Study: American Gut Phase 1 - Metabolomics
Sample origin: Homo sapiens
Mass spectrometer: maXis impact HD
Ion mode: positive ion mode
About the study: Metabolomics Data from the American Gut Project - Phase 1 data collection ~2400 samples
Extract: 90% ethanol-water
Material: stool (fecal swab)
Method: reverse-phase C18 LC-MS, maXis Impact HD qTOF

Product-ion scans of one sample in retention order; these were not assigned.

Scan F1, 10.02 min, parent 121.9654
121.9650: 100; 98.9498: 2

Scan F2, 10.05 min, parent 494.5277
494.5345: 100; 98.9801: 24; 492.5715: 14; 158.9611: 9; 474.9944: 9; 168.0368: 9; 492.5417: 8; 451.3119: 8; 364.8590: 8; 80.9473: 7; 451.3635: 7; 187.1457: 6; 254.0386: 6; 418.1339: 6; 454.9808: 6; 284.8173: 6; 453.8497: 5; 454.3334: 5; 299.9120: 5; 436.3796: 5; 491.2642: 5; 431.3345: 4

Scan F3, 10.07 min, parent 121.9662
121.9647: 100; 122.0959: 4; 121.0736: 3

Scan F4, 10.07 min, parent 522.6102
479.3235: 100; 270.3095: 76; 520.3420: 71; 481.3323: 39; 319.0483: 38; 214.0827: 33; 353.2395: 33; 520.5777: 32; 357.0741: 29; 405.2263: 29; 202.1951: 28; 410.8985: 28; 497.3337: 25; 270.9514: 23; 332.1537: 23; 454.9658: 21; 498.9553: 21; 187.1468: 20; 513.8400: 20; 520.9708: 20; 299.0178: 19; 520.8481: 19

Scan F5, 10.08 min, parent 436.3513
98.9835: 100; 116.9951: 10; 267.1911: 6; 194.1375: 6; 172.0361: 4

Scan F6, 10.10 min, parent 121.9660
121.9657: 100; 103.9494: 4; 117.0580: 3; 83.0637: 2; 100.9468: 2

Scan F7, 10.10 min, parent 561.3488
559.3777: 100; 559.5226: 46; 515.3162: 19; 495.2426: 15; 558.4451: 12; 299.3206: 9; 124.0889: 9; 108.0866: 8; 395.2063: 7; 414.9702: 7; 80.9484: 7; 537.7734: 6; 126.0683: 6; 516.3170: 6; 558.5007: 6; 295.0970: 6; 495.3066: 6; 246.9095: 5; 558.2347: 5; 156.1107: 5; 531.3851: 5; 324.9883: 5

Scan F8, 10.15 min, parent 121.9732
103.9554: 100

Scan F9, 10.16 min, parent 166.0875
124.0868: 100; 84.0441: 13; 125.0849: 10

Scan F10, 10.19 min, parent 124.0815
107.0592: 100; 83.0638: 94; 80.0490: 60; 95.0850: 55; 110.0858: 47

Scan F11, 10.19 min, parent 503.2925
501.3362: 100; 457.2828: 72; 437.1874: 39; 469.2769: 36; 458.2876: 34; 291.0670: 33; 221.0395: 29; 381.2390: 29; 241.0773: 27; 500.3721: 27; 501.2386: 26; 333.9943: 23; 437.2323: 23; 499.8937: 23; 459.3516: 21; 400.2252: 20; 500.3028: 20; 400.1201: 17; 500.9351: 17

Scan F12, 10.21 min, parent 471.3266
471.3283: 100; 468.5542: 14; 468.4108: 8; 315.1549: 7; 165.0861: 6; 469.2545: 6; 469.4309: 6; 343.2121: 5; 354.1379: 5; 319.2165: 5; 305.1339: 5; 427.3142: 5; 336.9821: 4

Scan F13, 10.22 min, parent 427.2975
427.3028: 100; 189.0165: 9; 190.9738: 7; 384.1589: 7; 359.2159: 6; 218.0444: 6; 420.6946: 6; 425.0519: 6; 383.2791: 5; 247.1635: 4; 421.9686: 4

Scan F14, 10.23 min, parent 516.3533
457.3687: 100; 346.0143: 95; 495.8300: 76; 170.0256: 67; 478.9622: 64; 85.1036: 60; 133.0849: 60; 268.0081: 55; 308.9894: 55; 473.0329: 52; 514.3394: 52; 479.3036: 50; 495.3953: 50; 513.3467: 50; 315.3091: 48; 472.1681: 48; 495.1600: 48; 162.9937: 45; 471.3340: 45; 302.1319: 43; 432.2217: 38; 436.9803: 38

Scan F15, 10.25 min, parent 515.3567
515.3558: 100; 411.2662: 11; 155.0167: 10; 174.8677: 9; 446.8450: 9; 408.0057: 7; 254.0307: 7; 513.3932: 7; 256.2630: 6; 345.2307: 6; 512.4919: 6; 350.1907: 6

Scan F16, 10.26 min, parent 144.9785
121.9652: 100; 144.9811: 40; 131.9601: 11

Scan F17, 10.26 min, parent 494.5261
453.3439: 100; 438.5250: 87; 381.7697: 85; 449.2377: 85; 427.2108: 77; 104.0053: 72; 270.2772: 69; 471.7904: 69; 140.0694: 67; 451.3465: 67; 329.1992: 64; 349.1892: 62; 492.2604: 62; 187.0370: 59; 82.9444: 56; 296.8194: 56; 433.2257: 56; 133.0854: 51; 134.9982: 51; 375.3017: 51; 256.2679: 49; 235.1295: 46

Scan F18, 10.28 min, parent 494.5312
494.5292: 100; 158.9636: 14; 256.2660: 11; 147.0099: 8; 492.5410: 8; 135.1190: 8; 326.8883: 8; 270.3137: 7; 433.2393: 7; 87.0426: 6; 83.0763: 6; 280.9178: 6; 491.4870: 6; 424.7950: 6; 357.1942: 5; 433.2863: 5; 492.5205: 5; 258.9828: 5; 454.1873: 5; 453.3231: 4; 491.0836: 4; 426.7953: 4

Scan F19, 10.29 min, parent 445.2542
443.3271: 100; 443.2954: 84; 216.0019: 21; 443.2279: 21; 402.0090: 19; 412.7397: 19; 442.3245: 19; 264.9320: 19; 172.9798: 17; 203.0324: 17; 168.0365: 15; 276.9651: 15; 184.8764: 14; 404.9632: 14; 90.9760: 13; 341.1859: 13; 422.9944: 12

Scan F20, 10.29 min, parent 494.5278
306.8630: 100; 270.2995: 86; 427.1752: 77; 158.9566: 75; 271.2860: 61; 492.5641: 61; 222.0563: 59; 107.9701: 55; 124.9326: 55; 435.2226: 55; 160.0091: 50; 242.2462: 50; 359.2504: 50; 433.2879: 48; 267.1558: 45; 354.8108: 45; 243.2597: 43; 158.0130: 39; 149.1294: 36

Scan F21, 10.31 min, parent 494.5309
213.1162: 100; 139.0337: 76; 90.9768: 67; 453.3334: 63; 423.9022: 57; 242.2492: 53; 299.1127: 49; 189.0101: 47; 283.2385: 47; 451.8741: 47; 454.9738: 45; 332.1650: 43; 98.9791: 39; 447.2068: 39; 314.7900: 37; 427.2264: 37; 428.9789: 37; 478.8028: 35; 487.3234: 35; 492.3366: 33

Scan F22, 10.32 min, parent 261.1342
243.1442: 100; 158.9638: 69; 133.9834: 66; 175.1155: 57; 183.0631: 54; 238.9488: 49; 90.9766: 46

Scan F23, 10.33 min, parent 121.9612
103.9597: 100; 80.0544: 79

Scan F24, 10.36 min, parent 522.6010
522.5973: 100; 479.3181: 9; 480.2979: 5; 221.1996: 4; 237.0473: 4; 241.1486: 4; 400.2346: 3; 480.3302: 3; 519.3256: 3; 355.9216: 3; 465.2506: 3; 145.9434: 3; 388.9529: 3; 460.1568: 3; 226.9456: 3; 190.0133: 2; 279.1117: 2; 360.9755: 2; 514.3865: 2

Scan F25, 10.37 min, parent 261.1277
261.1301: 100; 90.9780: 19; 85.0318: 11; 130.0803: 9; 201.1409: 9; 158.9606: 6; 191.1288: 6; 245.1591: 6

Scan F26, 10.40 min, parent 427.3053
427.3021: 100; 139.0723: 10; 162.9973: 10; 190.9029: 10; 319.0507: 9; 248.9872: 8; 265.2537: 7; 383.9787: 7; 90.9740: 6; 295.9534: 6; 425.1979: 6; 193.1720: 5; 288.9352: 5; 425.4807: 5; 340.9319: 5; 263.9987: 5

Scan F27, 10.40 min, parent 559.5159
559.5167: 100; 257.1923: 4; 322.2581: 4; 557.3913: 4; 516.3416: 4; 125.0834: 3; 429.9687: 3; 124.0880: 3; 98.9873: 3; 125.0689: 3; 218.9262: 3; 307.3114: 3; 556.3705: 3; 341.1907: 3; 469.2791: 3; 123.0961: 3; 181.1167: 3; 226.9595: 3; 184.0719: 2; 469.3026: 2; 557.4670: 2; 422.9510: 2

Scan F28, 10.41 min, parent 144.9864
121.9652: 100; 131.9620: 18

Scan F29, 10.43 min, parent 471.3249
471.3291: 100; 468.5395: 19; 468.4176: 16; 469.3193: 13; 432.1083: 12; 259.0363: 11; 170.0273: 10; 239.1510: 8; 191.1770: 8; 204.9563: 8; 334.9689: 8; 189.0159: 7; 259.0050: 7; 401.9896: 7; 469.4214: 6; 158.9595: 6

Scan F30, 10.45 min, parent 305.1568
305.1527: 100; 212.2378: 28; 190.0204: 11; 236.9912: 10; 303.2064: 8; 245.2275: 7; 147.0134: 7; 87.9781: 6; 167.1152: 6; 214.9967: 6; 168.0244: 5

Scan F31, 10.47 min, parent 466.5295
466.5345: 100; 123.1171: 6; 133.0858: 6; 124.0857: 5; 375.9018: 5; 464.5082: 5; 203.1794: 5; 345.1783: 5; 123.0392: 4; 226.9480: 4; 464.2550: 4; 347.1805: 4; 345.2075: 4

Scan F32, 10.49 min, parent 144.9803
121.9652: 100; 144.9810: 37; 131.9606: 10

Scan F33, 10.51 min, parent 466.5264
466.5325: 100; 465.0232: 6; 296.2497: 6; 177.1137: 5; 298.9712: 4; 398.1222: 4; 409.1758: 4; 89.0591: 4; 147.0093: 4; 400.9055: 4; 206.1271: 4; 464.5204: 4; 87.0433: 4; 270.3179: 4; 283.1745: 4; 464.3076: 3; 426.4160: 3; 301.0028: 3; 401.0038: 3; 158.9627: 3; 421.3469: 3; 463.7748: 3
